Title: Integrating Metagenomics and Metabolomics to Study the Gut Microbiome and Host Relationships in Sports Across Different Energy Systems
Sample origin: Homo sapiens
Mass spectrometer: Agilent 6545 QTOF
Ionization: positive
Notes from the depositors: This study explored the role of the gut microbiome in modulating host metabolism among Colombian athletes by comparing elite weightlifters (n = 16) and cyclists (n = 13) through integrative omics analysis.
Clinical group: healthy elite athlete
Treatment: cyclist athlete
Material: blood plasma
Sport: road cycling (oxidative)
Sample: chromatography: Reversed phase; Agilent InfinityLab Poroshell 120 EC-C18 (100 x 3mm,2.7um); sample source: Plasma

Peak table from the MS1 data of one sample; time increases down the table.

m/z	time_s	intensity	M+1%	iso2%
861.500	1075	5.8e3	-	-
765.564	1075	3.1e3	-	-
1010.425	1075	2.6e3	-	-
485.359	1075	2.4e3	-	-
752.438	1075	2.3e3	-	-
1034.427	1075	2.1e3	-	-
734.622	1075	2.0e3	-	-
1012.431	1075	1.8e3	-	-
121.101	1075	1.8e3	-	-
250.863	1076	7.3e3	-	-
862.499	1076	5.9e3	52	-
87.936	1076	5.5e3	-	-
102.955	1076	5.0e3	-	-
59.049	1076	4.5e3	-	-
133.086	1076	3.7e3	-	-
86.941	1076	3.1e3	-	-
103.955	1076	2.5e3	-	-
147.860	1076	1.5e3	-	-
59.930	1077	5.6e3	-	-
149.876	1077	3.0e3	-	-
754.568	1077	2.7e3	-	-
813.550	1077	2.6e3	68	-
1032.426	1077	2.3e3	-	-
148.868	1077	2.3e3	-	-
778.567	1077	2.2e3	-	-
254.856	1077	2.1e3	-	-
102.092	1077	1.9e3	-	-
252.858	1078	5.4e3	-	-
801.041	1078	2.8e3	-	-
326.788	1078	2.8e3	-	-
814.552	1078	2.3e3	-	-
73.930	1078	2.1e3	-	-
1008.427	1078	2.0e3	73	-
117.959	1078	1.8e3	-	-
192.858	1078	1.8e3	-	-
502.331	1079	3.4e3	-	-
75.955	1079	3.1e3	-	-
866.499	1079	2.6e3	-	-
79.939	1079	2.4e3	-	-
772.667	1079	2.4e3	-	-
150.863	1079	2.2e3	-	-
95.086	1079	2.2e3	-	-
361.168	1079	2.1e3	-	-
910.515	1079	1.8e3	-	-
812.544	1080	3.4e3	-	-
91.940	1080	2.4e3	-	-
151.871	1080	2.4e3	-	-
575.503	1080	2.3e3	-	-
599.502	1080	2.1e3	-	-
874.497	1080	2.1e3	-	-
748.580	1080	2.0e3	-	-
769.689	1080	2.0e3	-	-
324.792	1080	1.9e3	-	-
873.497	1080	1.9e3	-	-
868.505	1080	1.8e3	-	-
493.713	1080	1.5e3	-	-
98.982	1081	6.3e3	-	-
593.944	1081	5.8e3	51	-
479.333	1081	4.1e3	-	-
337.168	1081	3.3e3	-	-
504.345	1081	2.5e3	-	-
715.577	1081	2.0e3	-	-
526.330	1081	1.7e3	-	-
506.361	1082	2.2e3	-	-
922.463	1082	1.9e3	-	-
71.086	1082	1.8e3	-	-
870.513	1082	1.6e3	-	-
827.556	1082	1.5e3	-	-
723.509	1082	1.4e3	-	-
901.488	1082	1.3e3	-	-
115.964	1083	3.4e3	-	-
725.562	1083	2.1e3	-	-
593.473	1083	2.0e3	-	-
872.504	1083	1.9e3	-	-
577.484	1083	1.7e3	-	-
339.163	1083	1.4e3	-	-
867.506	1084	1.7e3	-	-
352.339	1084	1.6e3	-	-
137.964	1084	1.6e3	-	-
227.201	1084	1.5e3	-	-
850.508	1084	1.4e3	-	-
858.528	1084	1.3e3	-	-
90.934	1085	2.5e3	-	-
878.477	1085	1.3e3	-	-
661.529	1086	3.2e3	-	-
114.956	1086	2.4e3	-	-
841.491	1086	2.1e3	-	-
899.494	1086	2.0e3	-	-
850.466	1086	1.6e3	-	-
76.933	1086	1.6e3	-	-
216.913	1086	1.4e3	-	-
224.129	1087	3.7e3	-	-
215.889	1087	2.0e3	-	-
850.550	1087	1.9e3	-	-
798.562	1087	1.8e3	-	-
868.515	1087	1.7e3	72	-
923.496	1087	1.7e3	-	-
321.316	1087	1.7e3	-	-
901.503	1087	1.4e3	-	-
104.953	1087	1.4e3	-	-
369.388	1087	1.3e3	-	-
864.492	1088	3.6e3	76	-
419.316	1088	1.6e3	-	-
107.085	1088	1.3e3	-	-
68.982	1089	2.7e3	-	-
857.495	1089	1.7e3	-	-
115.075	1089	1.6e3	-	-
147.117	1089	1.3e3	-	-
67.998	1090	1.7e3	-	-
874.469	1090	1.4e3	-	-
139.989	1090	1.3e3	-	-
74.938	1091	3.1e3	-	-
595.495	1091	2.2e3	-	-
114.091	1091	1.9e3	-	-
110.914	1091	1.4e3	-	-
243.883	1091	1.4e3	-	-
876.474	1091	1.3e3	-	-
719.578	1091	1.3e3	-	-
571.430	1092	5.0e3	61	-
80.940	1092	4.5e3	-	-
84.937	1092	3.9e3	-	-
281.248	1092	2.8e3	-	-
619.492	1092	2.6e3	48	-
75.936	1092	2.0e3	-	-
284.296	1092	1.8e3	-	-
876.464	1092	1.5e3	-	-
77.950	1092	1.4e3	-	-
319.194	1092	1.3e3	-	-
577.511	1092	1.3e3	-	-
96.938	1093	3.4e3	-	-
99.925	1093	3.0e3	-	-
76.943	1093	2.4e3	-	-
617.473	1093	1.5e3	-	-
91.930	1093	1.5e3	-	-
340.350	1093	1.4e3	-	-
745.557	1093	1.2e3	-	-
150.027	1093	1.2e3	-	-
603.535	1093	1.2e3	-	-
93.956	1094	3.3e3	-	-
107.049	1094	2.9e3	-	-
184.885	1094	1.8e3	-	-
334.169	1094	1.5e3	-	-
135.927	1094	1.3e3	-	-
102.947	1095	2.9e3	-	-
156.890	1095	2.2e3	-	-
83.930	1095	1.7e3	-	-
485.358	1095	1.5e3	-	-
222.113	1095	1.3e3	-	-
764.522	1095	1.3e3	-	-
140.951	1096	2.0e3	-	-
101.940	1096	1.9e3	-	-
132.102	1097	1.7e3	-	-
98.951	1098	2.2e3	-	-
67.935	1099	3.5e3	-	-
101.949	1099	2.5e3	-	-
99.935	1100	1.6e3	-	-
907.435	1100	1.4e3	77	-
568.430	1101	1.5e3	59	-
398.761	1101	1.3e3	-	-
883.436	1102	1.3e3	-	-
112.099	1103	2.1e3	-	-
909.446	1103	1.3e3	-	-
885.435	1103	1.2e3	-	-
549.416	1105	1.7e3	-	-
86.938	1105	1.4e3	-	-
90.903	1106	1.5e3	-	-
302.020	1107	5.6e3	-	-
346.009	1107	2.5e3	-	-
440.956	1107	1.3e3	-	-
83.951	1107	1.3e3	-	-
114.948	1108	1.7e3	-	-
243.006	1108	1.7e3	-	-
86.945	1109	2.0e3	-	-
400.936	1110	1.5e3	-	-
82.945	1113	1.2e3	-	-
80.993	1116	1.4e3	-	-
75.974	1119	1.7e3	-	-
71.951	1119	1.5e3	-	-
189.865	1122	1.3e3	-	-
72.954	1123	7.0e3	-	-
88.942	1125	1.8e3	-	-
213.888	1126	1.3e3	-	-
122.054	1127	1.2e3	-	-
108.914	1129	1.7e3	-	-
90.957	1130	3.5e3	-	-
262.857	1130	1.6e3	-	-
167.917	1130	1.3e3	-	-
408.787	1132	8.5e3	23	-
454.786	1132	2.8e3	-	-
406.791	1132	2.4e3	-	-
379.834	1133	2.3e3	-	-
91.948	1133	1.9e3	-	-
69.934	1134	2.9e3	-	-
471.794	1134	1.7e3	-	-
424.832	1138	2.1e3	-	-
379.784	1138	1.9e3	-	-
512.821	1138	1.4e3	-	-
451.789	1139	3.3e3	-	-
113.975	1140	1.3e3	-	-
81.947	1141	2.2e3	-	-
597.644	1141	1.4e3	-	-
143.859	1142	2.9e3	-	-
180.887	1142	1.7e3	-	-
361.794	1143	1.8e3	-	-
87.944	1143	1.8e3	-	-
334.787	1143	1.2e3	-	-
207.875	1143	1.2e3	-	-
235.870	1144	4.1e3	17	-
117.935	1145	5.3e3	-	-
307.799	1145	1.6e3	-	-
410.788	1145	1.2e3	-	-
363.789	1146	7.9e3	-	-
318.792	1146	7.8e3	-	-
89.950	1146	2.1e3	-	-
525.714	1146	2.0e3	-	-
71.940	1147	7.4e3	-	-
99.967	1147	7.3e3	-	-
480.716	1147	2.3e3	-	-
102.013	1147	1.4e3	-	-
103.939	1148	2.7e3	-	-
96.961	1148	2.4e3	-	-
86.946	1148	1.2e3	-	-
137.964	1149	2.0e3	-	-
455.788	1149	1.3e3	-	-
126.955	1151	1.9e3	-	-
217.860	1151	1.9e3	-	-
320.792	1152	1.3e3	-	-
230.890	1152	1.2e3	-	-
90.957	1153	4.5e3	-	-
131.974	1153	1.4e3	-	-
365.790	1153	1.3e3	-	-
205.860	1154	1.5e3	-	-
188.877	1156	2.1e3	-	-
278.847	1158	1.5e3	-	-
74.953	1159	2.2e3	-	-
83.941	1159	1.8e3	-	-
319.794	1160	1.6e3	-	-
105.954	1162	3.0e3	-	-
296.807	1162	1.5e3	-	-
223.871	1162	1.3e3	-	-
105.945	1163	2.9e3	-	-
97.968	1163	1.4e3	-	-
91.955	1164	3.7e3	-	-
111.968	1164	1.5e3	-	-
175.869	1164	1.2e3	-	-
56.942	1165	4.7e3	-	-
55.942	1165	1.9e3	-	-
364.791	1165	1.8e3	-	-
86.944	1165	1.7e3	-	-
115.943	1166	3.8e3	-	-
251.810	1166	2.2e3	-	-
195.875	1166	1.8e3	-	-
196.883	1166	2.6e3	-	-
70.958	1166	2.2e3	-	-
316.796	1166	2.1e3	-	-
197.890	1166	2.1e3	-	-
107.950	1166	2.0e3	-	-
178.922	1166	2.0e3	-	-
141.958	1166	1.7e3	-	-
113.975	1166	1.7e3	-	-
117.946	1166	1.2e3	-	-
162.877	1167	4.1e3	-	-
206.917	1167	3.3e3	-	-
247.863	1167	1.2e3	-	-
179.880	1168	6.8e3	-	-
161.870	1168	6.3e3	-	-
57.935	1168	2.1e3	-	-
89.959	1168	1.7e3	-	-
88.952	1169	7.7e3	-	-
100.948	1169	4.5e3	-	-
86.937	1169	3.5e3	-	-
178.872	1169	3.4e3	-	-
112.956	1169	3.0e3	-	-
170.866	1169	1.8e3	-	-
396.965	1169	1.4e3	-	-
236.877	1169	1.4e3	-	-
160.881	1169	1.2e3	-	-
71.949	1170	4.8e3	-	-
79.942	1170	3.5e3	-	-
97.933	1170	2.3e3	-	-
101.949	1170	2.0e3	-	-
190.886	1170	1.6e3	-	-
105.963	1170	1.5e3	-	-
172.875	1170	1.3e3	-	-
233.855	1170	1.3e3	-	-
118.943	1171	4.9e3	-	-
177.864	1171	4.1e3	-	-
96.938	1171	2.4e3	-	-
122.964	1171	1.7e3	-	-
98.951	1171	1.5e3	-	-
206.888	1171	1.4e3	-	-
208.883	1172	4.4e3	-	-
509.719	1172	4.4e3	-	-
480.766	1172	2.6e3	-	-
144.867	1172	2.2e3	-	-
74.945	1172	2.1e3	-	-
70.951	1172	1.4e3	-	-
130.966	1173	3.9e3	-	-
81.955	1173	3.2e3	-	-
177.884	1173	1.9e3	-	-
201.865	1173	1.3e3	-	-
334.836	1174	2.3e3	-	-
312.802	1174	2.3e3	-	-
109.943	1174	2.1e3	-	-
53.939	1174	1.9e3	-	-
97.970	1174	1.4e3	-	-
507.724	1174	1.3e3	-	-
247.864	1174	1.2e3	-	-
218.867	1175	6.2e3	-	-
100.932	1175	2.9e3	-	-
324.802	1175	1.4e3	-	-
191.874	1175	1.3e3	-	-
106.962	1175	1.2e3	-	-
244.866	1176	1.8e3	-	-
90.957	1177	5.4e3	-	-
114.965	1177	1.4e3	-	-
160.862	1177	1.4e3	-	-
118.954	1177	1.4e3	-	-
510.720	1177	1.3e3	-	-
320.796	1179	1.2e3	-	-
168.924	1180	1.6e3	-	-
67.935	1181	2.0e3	-	-
93.956	1181	1.8e3	-	-
99.967	1182	7.0e3	-	-
90.974	1182	2.4e3	-	-
104.947	1186	1.3e3	-	-
75.974	1190	1.6e3	-	-
98.983	1194	1.2e3	-	-
100.948	1196	3.1e3	-	-
99.976	1196	2.3e3	-	-
424.831	1199	1.8e3	-	-
170.914	1201	1.6e3	-	-
101.940	1201	1.4e3	-	-
96.961	1201	1.4e3	-	-
88.941	1202	1.9e3	-	-
74.945	1206	1.4e3	-	-
137.964	1206	1.2e3	-	-
152.903	1215	1.4e3	-	-
218.869	1220	1.4e3	-	-
79.006	1223	1.4e3	-	-
88.942	1223	1.4e3	-	-
105.945	1226	1.4e3	-	-
100.932	1231	1.3e3	-	-
222.112	1233	1.7e3	-	-
97.007	1240	2.4e3	-	-
77.039	1241	1.2e3	-	-
76.943	1243	1.4e3	-	-
88.942	1246	1.3e3	-	-
75.973	1250	1.5e3	-	-
122.054	1251	1.2e3	-	-
98.984	1253	1.2e3	-	-
353.266	1254	1.2e3	-	-
107.049	1258	2.1e3	-	-
103.940	1267	1.6e3	-	-
116.973	1267	1.5e3	-	-
235.870	1268	1.3e3	-	-
112.956	1269	1.3e3	-	-
96.938	1270	1.2e3	-	-
130.966	1278	1.6e3	-	-
77.941	1279	1.8e3	-	-
67.998	1279	1.2e3	-	-
72.946	1288	3.8e3	-	-
58.998	1289	1.3e3	-	-
68.982	1296	1.4e3	-	-
75.974	1303	1.7e3	-	-
